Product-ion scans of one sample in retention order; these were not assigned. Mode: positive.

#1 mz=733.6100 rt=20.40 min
184.0733:100 185.0770:25 186.0776:11 124.9999:2

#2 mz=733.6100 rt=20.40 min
184.0663:100 185.0634:29 715.7462:19 186.0692:10

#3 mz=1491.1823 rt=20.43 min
943.6521:100 760.6307:67 731.6250:51 774.6259:9 745.6158:3

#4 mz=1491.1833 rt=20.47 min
944.8105:100 761.7363:75 945.8372:62 732.7197:52 943.8126:50 760.7169:42 762.6951:32 731.7188:30 733.7092:24 775.9128:6 774.7241:5 776.8638:4 746.7877:4 745.8070:3 885.9342:3

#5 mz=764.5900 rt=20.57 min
184.0735:100 186.0778:43 185.0772:41 187.0814:10 124.9999:4

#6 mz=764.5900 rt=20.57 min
184.0784:100 185.0632:54 186.0502:52 187.0519:13 637.0587:6 504.4377:3 478.4640:2 735.6904:2

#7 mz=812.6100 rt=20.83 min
184.0975:100 185.0645:19 186.0521:3

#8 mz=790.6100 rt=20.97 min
184.0735:100 186.0778:42 185.0771:39 187.0813:9 124.9997:4

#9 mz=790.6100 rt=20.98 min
184.0643:100 185.0650:44 186.0465:35 187.0532:8 527.5135:2

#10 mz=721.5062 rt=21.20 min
184.0459:100 185.0214:24 597.5613:12 186.0254:7 663.6002:6 703.6451:6 661.3915:5 704.5966:5 479.3094:4 280.2444:4 596.5717:4 578.6357:3 702.9078:3 480.4464:3 579.4223:3 684.7427:2 441.2589:2 269.2365:2 521.5402:2

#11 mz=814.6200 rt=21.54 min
184.0736:100 185.0533:19 186.0359:3

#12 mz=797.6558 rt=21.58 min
184.0362:100 779.7442:16 185.0276:5 738.7079:5 737.5687:5 186.0513:3

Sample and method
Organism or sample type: Homo sapiens
Instrument: LTQ Velos ETD
Preparation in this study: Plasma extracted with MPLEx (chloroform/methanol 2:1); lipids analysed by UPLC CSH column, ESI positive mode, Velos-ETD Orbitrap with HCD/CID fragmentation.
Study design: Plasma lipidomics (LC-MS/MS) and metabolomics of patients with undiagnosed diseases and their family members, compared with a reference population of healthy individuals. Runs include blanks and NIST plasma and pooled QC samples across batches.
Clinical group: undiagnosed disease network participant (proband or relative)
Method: LC-MS/MS lipidomics, positive mode
Material: blood plasma
Title: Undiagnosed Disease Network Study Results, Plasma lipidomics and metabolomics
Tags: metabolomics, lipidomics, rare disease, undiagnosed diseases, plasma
